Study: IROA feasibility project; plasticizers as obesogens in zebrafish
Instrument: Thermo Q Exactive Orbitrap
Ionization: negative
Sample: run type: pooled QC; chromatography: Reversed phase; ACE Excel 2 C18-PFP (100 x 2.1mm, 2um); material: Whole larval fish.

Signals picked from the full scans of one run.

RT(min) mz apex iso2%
0.69 239.017 4.5e5 -
0.69 96.960 3.6e5 -
0.69 227.069 3.0e5 -
0.69 168.078 1.9e5 -
0.69 134.913 1.5e5 -
0.69 221.060 6.4e5 -
0.69 165.992 4.4e5 -
0.69 154.062 4.2e5 -
0.69 220.010 1.9e5 -
0.70 221.070 3.8e6 36
0.70 220.939 1.3e6 4
0.70 92.928 5.5e5 -
0.70 173.104 4.7e5 -
0.70 209.081 3.7e5 33
0.70 220.064 3.7e5 -
0.70 94.924 3.6e5 -
0.70 174.015 2.7e5 -
0.70 104.035 2.4e5 -
0.70 298.916 2.2e5 -
0.70 124.007 2.9e6 5
0.71 132.030 3.3e6 1
0.71 80.974 3.3e6 44
0.71 191.020 6.2e6 2
0.71 197.040 5.5e5 -
0.71 111.009 2.6e5 -
0.71 146.867 1.8e5 -
0.72 225.099 1.6e6 1
0.72 156.896 2.7e5 -
0.72 256.975 2.2e5 -
0.72 144.869 1.8e5 -
0.72 250.954 2.4e6 31
0.72 118.051 7.2e5 -
0.72 232.974 4.3e5 -
0.72 286.931 3.0e5 67
0.73 232.988 1.0e6 2
0.73 217.016 4.6e5 -
0.73 154.898 3.9e5 -
0.73 166.027 1.7e5 -
0.73 304.973 1.2e6 3
0.73 146.946 2.7e5 -
0.73 326.955 2.3e5 -
0.74 132.995 1.0e6 2
0.74 177.002 8.6e5 4
0.74 204.980 7.1e5 -
0.74 176.005 4.3e5 -
0.74 114.984 3.9e5 -
0.74 203.983 1.7e5 -
0.74 202.998 1.7e6 -
0.74 202.002 1.3e6 -
0.74 201.005 3.4e5 -
0.74 246.008 3.5e5 -
0.74 247.004 3.4e5 8
0.74 130.051 2.9e5 -
0.74 276.995 1.9e5 -
0.75 146.046 2.2e6 1
0.75 204.994 2.5e5 -
0.75 164.927 2.3e5 -
0.75 203.998 1.7e5 28
0.75 102.956 1.4e5 -
0.76 239.115 1.1e6 1
0.76 105.017 1.4e5 -
0.77 174.089 1.5e6 -
0.77 131.082 4.5e5 -
0.77 146.966 1.5e5 -
0.77 242.076 1.4e5 -
0.79 126.905 1.9e5 -
0.81 89.010 1.5e5 -
0.88 91.058 1.5e5 -
0.89 160.061 1.6e6 1
0.89 91.059 2.8e5 -
0.90 133.081 6.9e5 -
0.90 201.069 1.9e5 -
0.90 182.043 1.5e5 -
1.00 89.075 1.5e5 -
1.03 267.047 1.7e6 8
1.03 220.939 4.9e5 -
1.03 134.028 2.2e5 3
1.03 289.029 2.2e5 10
1.03 357.041 1.9e5 9
1.21 89.024 1.3e6 -
1.21 157.011 2.3e5 -
1.24 88.004 2.4e5 -
1.26 112.985 1.5e6 -
1.26 174.956 1.1e6 -
1.29 100.004 5.3e5 -
1.31 89.075 1.5e5 -
1.33 85.004 4.7e5 -
1.33 72.993 3.2e5 -
1.39 148.044 7.1e5 4
1.45 85.004 4.3e5 -
1.46 200.965 1.5e6 -
1.52 89.010 1.5e5 -
1.54 96.969 2.6e5 -
1.54 89.075 1.8e5 -
1.58 72.992 2.2e5 -
1.62 156.975 3.8e5 -
1.63 110.970 8.3e5 -
1.64 146.961 2.0e5 -
1.64 218.946 2.5e5 -
1.65 312.942 1.5e5 -
1.65 88.965 1.5e5 -
1.67 89.010 1.5e5 -
1.71 89.075 1.5e5 -
1.72 391.032 2.4e5 5
1.74 306.926 5.2e5 -
1.74 262.935 2.2e5 -
1.74 228.959 1.8e5 -
1.74 172.940 1.5e5 -
1.75 72.992 2.1e5 -
1.76 90.992 2.9e5 -
1.76 89.010 1.5e5 -
1.77 128.035 1.5e5 -
1.81 302.996 1.1e6 2
1.81 87.008 6.0e5 -
1.81 408.956 1.5e5 -
1.81 213.001 3.4e5 -
1.81 259.007 3.3e5 -
1.81 274.971 2.5e5 -
1.81 89.075 1.8e5 -
1.82 190.740 6.5e5 -
1.82 219.011 3.6e5 -
1.83 217.015 1.9e5 -
1.83 190.749 6.1e5 -
1.83 427.010 2.9e5 -
1.83 90.018 1.6e5 -
1.83 191.295 1.3e6 -
1.84 411.050 1.1e6 -
1.84 405.027 5.8e6 -
1.84 613.019 9.0e5 -
1.84 207.014 4.2e5 -
1.84 87.008 2.9e6 -
1.84 90.018 3.2e5 -
1.84 154.998 2.5e5 -
1.85 191.020 4.5e8 2
1.85 173.009 4.9e6 -
1.85 391.032 1.5e6 -
1.85 196.036 1.1e6 -
1.85 397.051 3.1e5 -
1.85 635.002 1.4e5 -
1.85 197.039 4.2e7 -
1.85 111.009 1.5e7 -
1.85 129.019 1.9e6 -
1.85 85.029 1.1e6 -
1.85 406.032 8.9e5 -
1.85 179.029 4.4e5 -
1.85 390.036 3.5e5 -
1.85 147.030 3.5e5 -
1.85 426.962 3.2e5 -
1.85 90.018 2.8e5 -
1.86 134.036 1.6e5 -
1.86 619.038 6.3e5 -
1.86 130.998 2.4e5 -
1.86 198.044 2.1e5 -
1.86 116.025 1.5e6 -
1.87 199.044 6.5e5 -
1.87 234.984 1.9e5 -
1.88 191.295 7.8e5 -
1.88 190.741 7.5e5 -
1.88 436.967 1.7e5 -
1.88 407.033 2.5e5 -
1.88 118.998 5.2e5 -
1.89 190.951 5.4e5 -
1.90 420.994 2.9e5 -
1.90 89.075 1.8e5 -
1.90 88.899 1.7e5 -
1.90 259.007 3.3e5 -
1.90 274.971 2.5e5 -
1.91 213.001 3.5e5 -
1.91 408.956 1.7e5 -
1.91 302.996 1.1e6 4
1.94 88.965 1.6e5 -
2.00 89.075 1.5e5 -
2.02 88.965 1.4e5 -
2.06 89.075 1.5e5 -
2.10 88.966 1.6e5 -
2.16 89.075 1.6e5 -
2.19 152.047 6.7e5 -
2.21 146.961 2.0e5 -
2.22 165.022 5.6e6 4
2.22 135.012 2.1e6 5
2.22 255.019 1.7e5 -
2.22 138.971 1.6e5 -
2.22 122.975 1.6e5 -
2.22 96.960 3.3e5 -
2.22 130.087 3.0e5 -
2.22 149.009 1.5e5 -
2.23 124.991 5.3e5 5
2.23 108.996 4.1e5 6
2.23 233.010 1.9e5 -
2.23 277.000 1.6e5 -
2.24 117.019 2.4e5 -
2.24 120.029 1.8e5 -
2.24 89.075 1.4e5 -
2.24 121.033 5.2e6 -
2.24 76.039 1.5e5 -
2.25 72.993 2.5e5 -
2.25 88.965 1.6e5 -
2.37 88.965 1.7e5 -
2.39 89.075 1.5e5 -
2.48 89.075 1.6e5 -
2.56 136.108 2.0e5 -
2.57 72.992 1.9e5 -
2.58 88.981 1.4e5 -
2.58 89.010 1.6e5 -
2.59 88.899 1.5e5 -
2.61 89.075 1.9e5 -
2.66 72.993 1.8e5 -
2.68 88.965 1.6e5 -
2.77 90.992 3.2e5 -
2.78 89.075 1.5e5 -
2.82 89.991 7.7e5 -
2.84 72.993 1.8e5 -
2.98 89.075 1.4e5 -
2.98 88.899 1.5e5 -
3.00 88.965 1.8e5 -
3.00 89.010 1.7e5 -
3.01 218.946 2.6e5 -
3.06 89.075 1.7e5 -
3.06 88.899 1.5e5 -
3.07 72.992 1.7e5 -
3.10 72.993 1.9e5 -
3.39 89.075 1.5e5 -
3.40 186.087 1.0e6 -
3.40 254.073 1.9e5 -
3.42 220.939 5.2e5 -
3.42 180.066 4.3e5 -
3.42 88.965 1.6e5 -
3.44 72.992 1.9e5 -
3.55 72.993 1.7e5 -
3.57 89.075 2.1e5 -
3.57 88.899 1.6e5 -
3.64 89.010 1.7e5 -
3.65 89.075 1.7e5 -
3.67 88.899 1.5e5 -
3.70 88.899 1.6e5 -
3.70 72.992 1.7e5 -
3.71 88.965 1.6e5 -
3.74 89.075 1.8e5 -
3.74 88.899 1.5e5 -
3.75 142.051 6.2e5 -
3.86 89.075 1.4e5 -
3.90 88.965 1.8e5 -
3.95 89.991 8.0e5 -
3.97 72.993 1.7e5 -
3.98 88.988 3.7e7 -
4.08 88.899 1.5e5 -
4.09 89.075 1.6e5 -
4.09 72.992 1.8e5 -
4.16 88.965 1.6e5 -
4.17 72.992 1.7e5 -
4.20 200.965 1.6e6 -
4.20 88.966 1.7e5 -
4.21 89.075 1.5e5 -
4.23 172.940 1.6e5 -
4.25 88.965 1.5e5 -
4.36 72.992 1.6e5 -
4.39 312.942 1.7e5 -
4.40 89.075 1.6e5 -
4.41 88.899 1.5e5 -
4.44 89.076 1.7e5 -
4.52 228.959 2.2e5 -
4.55 89.991 8.3e5 -
4.56 72.992 1.7e5 -
4.56 88.965 1.8e5 -
4.63 72.992 1.5e5 -
4.75 72.992 1.7e5 -
4.80 72.992 1.6e5 -
4.83 89.075 2.0e5 -
4.83 88.899 1.5e5 -
4.91 262.935 2.5e5 -
4.92 89.010 1.7e5 -
4.92 72.992 1.7e5 -
4.94 89.075 1.8e5 -
5.06 89.010 1.7e5 -
5.11 156.975 4.1e5 -
5.13 89.075 1.6e5 -
5.13 72.992 1.4e5 -
5.17 306.926 5.8e5 -
5.17 72.992 1.4e5 -
5.19 72.992 1.6e5 -
5.19 89.075 1.4e5 -
5.20 110.970 9.2e5 -
5.24 88.965 1.7e5 -
5.31 88.966 1.6e5 -
5.31 88.899 1.6e5 -
5.31 89.075 1.5e5 -
5.38 89.075 1.5e5 -
5.46 88.899 1.5e5 -
5.51 116.983 3.5e6 -
5.55 89.075 1.9e5 -
5.55 88.899 1.6e5 -
5.64 89.010 1.6e5 -
5.66 88.966 1.5e5 -
5.71 89.075 1.6e5 -
5.72 89.076 1.5e5 -
5.75 88.004 2.8e5 -
5.83 85.004 5.2e5 -
5.85 89.075 1.5e5 -
5.89 85.004 5.6e5 -
5.92 85.004 6.5e5 -
5.93 89.075 1.4e5 -
6.05 72.993 4.8e5 -
6.07 100.004 8.5e5 -
6.14 84.008 2.5e5 -
6.21 83.025 2.3e5 -
6.27 130.014 3.4e5 -
6.27 103.003 2.5e5 -
6.28 164.072 8.8e5 -
6.28 232.059 1.5e5 -
6.29 170.092 2.2e6 -
6.29 238.079 4.0e5 -
6.29 85.004 6.8e5 -
6.54 88.004 7.4e5 -
6.54 114.019 1.5e5 -
6.55 84.008 3.0e5 -
6.68 96.969 2.9e5 -
6.88 193.017 3.0e5 5
6.88 147.012 2.0e5 -
6.88 141.030 2.0e5 -
6.89 83.025 5.4e5 -
6.89 113.035 1.9e5 -
6.91 72.993 2.8e5 -
7.27 111.009 2.7e6 1
7.27 173.009 2.2e6 1
7.27 295.049 1.9e6 3
7.27 363.038 3.8e5 3
7.35 295.049 1.3e7 4
7.35 363.038 6.5e5 4
7.35 111.008 2.2e5 -
7.35 87.008 1.6e5 -
7.37 132.868 3.4e5 -
7.37 134.865 3.4e5 -
7.55 164.927 1.5e5 -
7.58 242.943 2.4e5 -
7.61 174.956 2.2e6 -
7.62 180.973 1.4e5 -
7.63 264.061 1.5e5 31
7.63 336.060 1.5e5 -
7.64 274.089 1.1e6 2
7.64 125.036 1.6e5 -
7.64 435.192 3.8e5 12
7.64 505.181 1.6e5 -
7.64 242.078 1.4e5 -
7.64 206.102 2.0e7 1
7.64 443.211 1.4e6 3
7.64 413.209 1.0e6 8
7.64 205.095 6.5e5 -
7.64 410.190 2.2e5 -
7.64 116.050 1.4e5 -
7.65 214.119 4.3e7 -
7.65 213.117 3.9e6 -
7.65 421.227 3.9e6 3
7.65 428.242 8.2e5 -
7.65 418.209 5.2e5 -
7.65 124.077 2.2e5 -
7.65 281.103 2.2e5 -
7.65 442.207 1.7e5 -
7.65 252.106 1.7e5 -
7.65 132.995 1.4e5 -
7.65 429.246 4.2e6 -
7.65 203.082 2.5e6 -
7.65 420.224 4.8e5 -
7.65 260.125 4.3e5 -
7.65 215.116 2.9e5 -
7.65 450.226 2.7e5 -
7.65 212.112 2.0e5 -
7.65 282.107 2.3e6 2
7.65 451.230 1.6e6 -
7.65 250.096 3.1e5 -
7.65 440.191 1.9e5 -
7.65 109.041 1.8e5 -
7.65 513.198 1.7e5 -
7.65 122.036 1.7e5 -
7.66 165.019 2.4e5 -
7.66 272.078 3.3e5 -
7.66 106.041 2.7e5 -
7.67 344.077 3.0e5 -
7.68 88.003 3.9e5 2
7.77 146.961 1.5e5 -
8.03 165.019 2.0e5 -
8.12 218.101 1.9e5 -
8.13 226.119 4.1e5 -
8.21 190.991 1.6e5 -
8.23 111.009 2.2e5 -
8.27 85.004 2.2e5 -
8.31 180.973 1.8e5 -
8.34 164.927 1.7e5 -
8.36 102.956 1.5e5 -
8.42 323.043 4.8e5 4
8.44 242.943 2.8e5 -
8.49 160.842 2.0e5 -
8.49 162.839 1.8e5 -
8.50 71.013 2.0e5 -
8.50 316.036 4.2e5 -
8.50 509.136 1.6e5 -
8.50 231.710 1.6e5 -
8.50 742.226 1.5e5 -
8.51 232.083 9.3e7 2
8.51 158.009 1.6e7 1
8.51 300.070 2.0e6 3
